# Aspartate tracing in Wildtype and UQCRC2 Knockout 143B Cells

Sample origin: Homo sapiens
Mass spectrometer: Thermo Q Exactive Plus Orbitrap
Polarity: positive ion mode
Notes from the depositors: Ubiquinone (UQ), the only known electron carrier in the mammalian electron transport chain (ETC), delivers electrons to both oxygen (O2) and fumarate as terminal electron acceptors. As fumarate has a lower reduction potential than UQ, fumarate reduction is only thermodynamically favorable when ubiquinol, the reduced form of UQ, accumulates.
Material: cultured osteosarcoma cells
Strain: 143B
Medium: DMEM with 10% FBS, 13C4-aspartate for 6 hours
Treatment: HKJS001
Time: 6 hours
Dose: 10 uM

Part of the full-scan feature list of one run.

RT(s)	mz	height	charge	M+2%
86	532.354	4.9e5	1	-
86	538.519	3.7e5	1	-
86	880.584	2.8e5	1	-
88	806.568	3.4e6	1	-
88	832.583	2.5e6	1	-
88	780.553	1.3e6	1	-
88	730.538	8.5e5	-	-
88	856.583	8.0e5	1	-
88	766.536	5.7e5	1	-
88	858.598	5.5e5	1	-
88	750.542	5.5e5	1	-
88	704.523	5.3e5	1	-
88	724.527	5.0e5	1	19
88	804.553	4.3e5	1	-
88	748.526	3.7e5	1	-
88	792.552	3.7e5	1	-
88	754.536	2.8e5	1	-
89	756.553	9.0e5	1	-
89	766.573	6.8e5	1	-
90	74.097	7.3e6	-	-
90	808.583	5.6e6	1	-
90	782.568	4.5e6	1	-
90	834.599	2.1e6	1	-
90	768.552	1.1e6	1	28
90	84.509	9.8e5	-	-
90	744.552	6.2e5	1	-
90	794.567	4.0e5	1	-
90	818.604	3.7e5	-	-
90	701.558	3.4e5	1	-
90	860.614	2.9e5	1	-
92	732.553	7.0e6	1	-
92	758.568	6.3e6	1	-
92	784.583	4.6e6	1	-
92	810.599	4.2e6	1	26
92	706.537	3.4e6	1	9
92	768.589	1.8e6	1	-
92	746.568	1.8e6	1	-
92	794.604	1.5e6	1	-
92	792.588	1.0e6	1	-
92	772.583	9.0e5	1	-
92	393.285	7.1e5	1	-
92	718.537	5.7e5	1	-
92	752.557	5.0e5	1	22
92	731.541	4.3e5	-	-
92	81.394	3.5e5	-	-
92	796.582	3.4e5	1	-
92	84.285	3.1e5	-	-
92	716.557	2.9e5	1	-
93	786.599	8.0e6	1	-
93	703.574	3.0e6	1	24
93	836.614	1.4e6	1	-
93	376.259	7.2e5	1	-
93	720.552	6.3e5	1	11
93	692.558	5.2e5	1	11
93	820.619	4.4e5	1	-
93	862.630	2.9e5	1	-
93	421.317	2.7e5	1	-
95	760.584	2.1e7	1	13
95	744.589	1.0e6	1	-
95	718.573	1.0e6	1	-
95	293.190	5.1e5	2	-
95	87.399	3.8e5	-	-
96	184.073	1.1e6	1	-
98	88.076	5.5e6	-	-
98	84.620	4.9e5	-	-
98	813.619	4.7e5	-	-
98	822.635	3.7e5	1	-
98	864.646	2.8e5	1	-
98	839.634	2.8e5	-	-
98	84.507	2.5e5	-	-
99	734.568	5.2e6	1	12
99	788.613	2.6e6	-	-
99	796.619	1.1e6	1	19
99	774.599	7.5e5	1	-
99	772.619	5.1e5	1	-
99	814.629	4.9e5	1	-
99	748.580	3.5e5	1	-
99	304.175	3.2e5	-	-
99	308.222	2.9e5	-	-
101	746.604	3.1e6	1	16
101	720.588	1.3e6	-	-
101	113.060	8.4e5	-	-
101	416.227	2.7e5	1	-
101	706.592	2.5e5	-	-
103	88.076	5.7e6	-	-
103	524.371	2.8e5	1	-
105	789.618	1.2e6	1	6
105	316.211	7.9e5	1	-
105	721.592	5.8e5	1	-
105	496.339	3.8e5	1	-
105	811.665	2.6e5	1	-
105	774.634	2.6e5	-	-
106	86.097	1.6e6	1	-
108	98.984	3.1e6	-	-
109	813.683	9.3e5	1	-
109	255.159	3.0e5	-	-
111	272.131	4.2e5	-	-
111	300.216	2.6e5	-	-
115	380.163	4.6e6	1	4
115	160.043	2.9e6	1	5
115	335.105	1.7e6	1	4
115	176.070	1.4e6	1	-
115	123.080	3.9e5	-	-
115	114.037	3.3e5	-	-
116	352.232	2.6e5	-	-
118	360.201	3.2e5	1	-
118	432.280	3.0e5	1	-
119	287.080	4.6e5	-	-
121	226.180	6.3e5	1	-
121	388.253	3.8e5	1	-
121	244.190	3.0e5	-	-
121	309.126	2.7e5	-	-
124	88.076	6.3e6	-	-
124	344.227	3.2e5	-	-
125	155.154	2.8e6	-	-
125	279.093	7.2e5	1	-
125	185.110	4.7e5	-	-
127	283.175	3.6e5	1	-
130	302.196	3.7e6	1	-
131	239.148	1.4e6	1	-
131	239.139	5.9e5	-	-
131	186.112	2.5e5	-	-
131	176.074	2.5e5	-	-
133	402.212	3.5e5	-	-
134	171.149	7.3e6	-	-
134	118.086	1.3e6	-	-
134	157.079	5.7e5	1	-
134	232.190	2.9e5	1	-
135	171.113	1.7e6	-	-
140	88.076	6.8e6	-	-
140	114.091	1.9e6	1	-
146	171.149	7.6e6	-	-
149	83.061	3.2e6	1	-
153	171.149	7.5e6	-	-
153	88.076	6.9e6	-	-
153	86.097	1.7e6	1	-
153	157.079	4.9e5	-	-
159	279.093	7.7e5	-	-
163	298.096	1.3e6	-	-
163	206.138	2.9e5	-	-
169	79.022	2.7e6	-	-
172	88.076	6.7e6	-	-
172	202.180	4.5e6	1	-
173	79.022	5.7e6	-	-
173	185.111	4.0e5	-	-
178	79.022	8.9e6	-	-
178	215.154	5.5e6	1	1
178	155.154	4.7e6	1	-
178	243.185	1.3e6	-	-
178	183.185	1.1e6	1	-
178	229.170	5.3e5	-	-
178	133.076	4.3e5	-	-
178	213.138	2.7e5	-	-
179	88.076	6.8e6	-	-
181	79.022	9.7e6	1	5
182	171.149	7.5e6	-	-
182	123.055	3.6e6	-	-
182	171.113	1.6e6	-	-
184	74.097	6.3e6	-	-
185	79.022	7.9e6	1	7
188	167.093	1.0e6	1	-
189	171.113	1.5e6	-	-
191	171.149	7.6e6	-	-
194	246.170	2.6e5	-	-
198	148.043	3.6e5	-	-
204	188.092	2.7e5	-	-
205	118.086	1.1e6	-	-
210	171.149	7.5e6	-	-
216	144.982	3.5e6	-	-
216	146.980	1.6e6	-	-
216	157.079	5.3e5	-	-
217	88.076	6.8e6	-	-
217	74.097	6.1e6	-	-
220	170.081	1.3e7	-	-
226	170.081	1.5e7	1	1
226	152.070	3.7e6	1	-
226	232.154	3.1e6	1	-
226	134.060	1.0e6	1	-
230	215.154	5.9e6	1	1
230	155.154	4.7e6	1	-
230	243.185	1.5e6	1	-
230	183.185	1.0e6	1	-
230	229.170	5.4e5	1	-
230	133.076	4.4e5	-	-
230	213.138	2.5e5	-	-
233	74.097	5.9e6	-	-
233	271.074	7.2e5	1	6
233	150.112	3.7e5	-	-
236	150.055	2.5e5	-	-
238	86.097	8.4e5	-	-
239	171.149	7.6e6	-	-
243	74.097	5.7e6	-	-
248	88.076	6.7e6	-	-
249	144.982	5.0e6	1	45
249	123.055	2.4e6	-	-
249	114.091	6.6e5	-	-
249	276.195	3.2e5	-	-
249	103.956	2.7e5	-	-
251	88.076	6.7e6	-	-
251	268.104	5.5e5	1	-
252	118.086	1.2e6	-	-
255	222.116	4.7e5	-	-
257	171.113	1.7e6	-	-
262	171.149	7.8e6	-	-
262	114.091	6.6e5	-	-
262	136.062	4.3e5	-	-
262	185.111	4.0e5	-	-
265	74.097	6.3e6	-	-
265	144.982	4.3e6	1	42
265	90.055	6.2e5	-	-
265	157.079	4.8e5	1	-
268	98.984	1.5e6	-	-
270	88.076	7.0e6	-	-
270	220.126	4.7e5	-	-
271	166.086	1.0e6	-	-
271	114.091	6.3e5	-	-
271	136.062	6.3e5	1	-
271	258.170	3.3e5	1	-
272	184.097	2.6e6	1	-
272	243.103	7.0e5	-	-
272	220.129	6.5e5	-	-
272	104.071	4.1e5	-	-
272	220.103	3.2e5	-	-
274	90.055	8.7e5	-	-
275	220.118	9.5e7	1	1
275	202.107	5.2e6	1	-
275	246.114	2.7e5	-	-
277	242.099	7.4e6	-	-
277	155.047	8.8e5	-	-
277	221.115	3.9e5	-	-
278	218.139	1.5e6	1	20
278	121.084	1.0e6	-	-
278	103.054	8.5e5	-	-
280	118.065	8.3e5	-	-
280	258.073	6.6e5	1	8
281	114.066	9.7e6	1	-
281	157.079	4.8e5	-	-
281	157.170	2.7e5	-	-
283	74.097	5.9e6	-	-
283	98.984	1.6e6	-	-
287	171.149	7.8e6	-	-
287	123.055	2.5e6	-	-
288	118.065	2.2e6	1	6
288	149.060	7.6e5	1	-
288	91.055	5.7e5	-	-
288	119.086	3.3e5	-	-
290	120.081	5.0e7	1	-
290	166.086	4.0e7	1	-
290	103.054	4.0e6	1	-
290	131.049	5.9e5	1	-
291	107.049	3.2e5	-	-
293	98.984	1.7e6	-	-
293	86.060	3.3e5	-	-
293	210.050	2.9e5	-	-
296	88.076	7.4e6	-	-
296	74.097	6.0e6	-	-
298	88.076	7.4e6	-	-
300	123.055	2.6e6	-	-
300	118.086	1.3e6	-	-
303	114.091	6.0e5	-	-
303	243.185	5.5e5	-	-
303	183.185	3.7e5	-	-
307	171.149	7.5e6	-	-
307	86.097	2.7e6	-	-
309	74.097	6.0e6	-	-
312	112.051	7.1e5	-	-
312	445.164	3.8e5	1	-
317	88.076	6.9e6	-	-
317	271.143	5.5e5	1	-
319	86.097	1.8e7	1	-
320	212.095	3.0e7	1	5
320	171.149	7.4e6	-	-
320	133.105	2.4e6	1	-
320	171.113	2.3e6	1	-
320	119.086	3.9e5	-	-
320	185.111	2.5e5	-	-
323	86.097	1.7e7	1	-
323	132.097	2.7e5	-	-
328	204.123	1.7e7	1	-
328	171.149	7.4e6	-	-
328	123.055	2.7e6	-	-
329	114.091	6.7e5	-	-
330	118.086	4.6e6	-	-
332	162.076	3.9e5	-	-
333	146.165	5.0e5	-	-
335	86.097	1.9e7	-	-
335	119.086	4.1e5	-	-
335	132.097	2.5e5	-	-
336	150.058	1.3e6	-	-
336	133.032	8.8e5	-	-
338	241.079	5.1e5	1	-
338	184.060	3.5e5	-	-
339	132.102	3.5e7	-	-
339	86.097	2.6e7	1	-
339	219.097	1.9e6	1	-
339	87.100	1.5e6	1	-
339	157.079	3.3e5	-	-
341	239.106	1.2e6	1	7
341	118.083	2.6e5	-	-
341	212.086	2.5e5	-	-
342	98.984	1.4e6	-	-
343	133.105	2.2e6	1	-
345	118.086	3.1e7	1	-
345	119.090	1.7e6	1	-
345	102.055	3.5e5	-	-
346	171.149	7.6e6	-	-
346	243.185	3.8e5	-	-
349	150.058	1.9e7	1	5
349	104.053	2.5e6	1	5
349	102.055	4.1e5	-	-
349	137.046	3.1e5	-	-
349	141.066	2.6e5	-	-
351	133.032	7.4e6	1	5
351	123.055	2.7e6	-	-
351	144.081	3.2e5	1	-
352	188.070	9.6e6	1	-
352	159.092	3.0e5	-	-
354	205.097	4.3e6	1	-
354	118.065	4.6e5	-	-
355	146.060	6.0e5	-	-
356	130.159	2.8e6	-	-
356	130.050	7.9e5	-	-
358	88.076	7.7e6	-	-
358	189.087	9.3e5	1	-
358	84.045	2.6e5	-	-
362	74.097	6.2e6	-	-
368	88.076	7.1e6	-	-
371	114.091	6.0e5	-	-
371	183.185	2.9e5	-	-
374	139.050	1.1e6	1	-
377	203.139	3.3e5	1	-
381	98.984	1.6e6	-	-
381	104.071	7.5e5	-	-
381	119.086	3.8e5	-	-
383	118.086	8.4e6	-	-
383	72.081	4.6e6	-	-
383	129.102	8.0e5	1	-
383	187.108	3.4e5	-	-
384	113.107	5.1e6	-	-
386	171.113	1.8e6	-	-
386	104.071	7.3e5	1	-
387	88.076	7.2e6	-	-
387	129.102	8.2e5	1	-
387	114.091	6.2e5	-	-
387	157.079	3.1e5	-	-
388	113.107	6.0e6	1	-
388	130.086	2.9e5	-	-
390	118.086	2.0e7	1	-
390	72.081	1.0e7	1	-
390	215.154	7.2e5	-	-
393	72.081	1.2e7	1	-
393	171.149	7.6e6	-	-
393	146.980	5.9e5	-	-
393	224.128	3.6e5	1	-
399	90.092	1.1e6	1	-
400	157.079	3.3e5	-	-
400	185.111	2.6e5	-	-
407	119.080	5.5e5	-	-
409	215.154	1.2e6	1	-
409	147.044	4.0e5	-	-
409	243.185	3.0e5	-	-
412	116.071	3.4e7	1	1
412	70.066	2.6e6	1	4
412	117.074	2.0e6	1	-
412	119.081	7.8e5	-	-
415	98.984	1.5e6	-	-
416	170.092	1.4e6	1	-
416	122.081	8.1e5	-	-
418	171.149	7.6e6	-	-
419	88.076	7.9e6	-	-
419	74.097	7.7e6	-	-
419	98.984	1.4e6	-	-
420	234.077	2.6e6	-	-
420	250.051	2.0e6	1	8
422	136.076	6.4e6	1	-
422	165.054	4.8e6	1	-
422	147.044	1.5e6	1	-
422	91.055	1.4e6	1	-
422	118.065	7.0e5	1	-
422	146.117	3.4e5	-	-
423	182.081	1.4e7	1	1
423	123.044	2.5e6	1	-
423	119.049	1.7e6	1	-
423	95.049	6.1e5	1	-
423	95.061	3.6e5	-	-
425	215.154	5.2e6	1	-
425	155.154	4.4e6	1	-
425	86.097	2.6e6	1	-
425	122.081	1.9e6	1	-
425	118.086	1.8e6	-	-
425	104.107	1.8e6	-	-
425	113.107	1.7e6	-	-
425	243.185	1.3e6	1	-
425	183.185	9.4e5	-	-
425	139.123	5.4e5	-	-
425	185.110	5.3e5	-	-
425	157.079	5.3e5	-	-
425	226.045	4.5e5	1	-
425	129.139	4.2e5	-	-
425	229.169	4.2e5	-	-
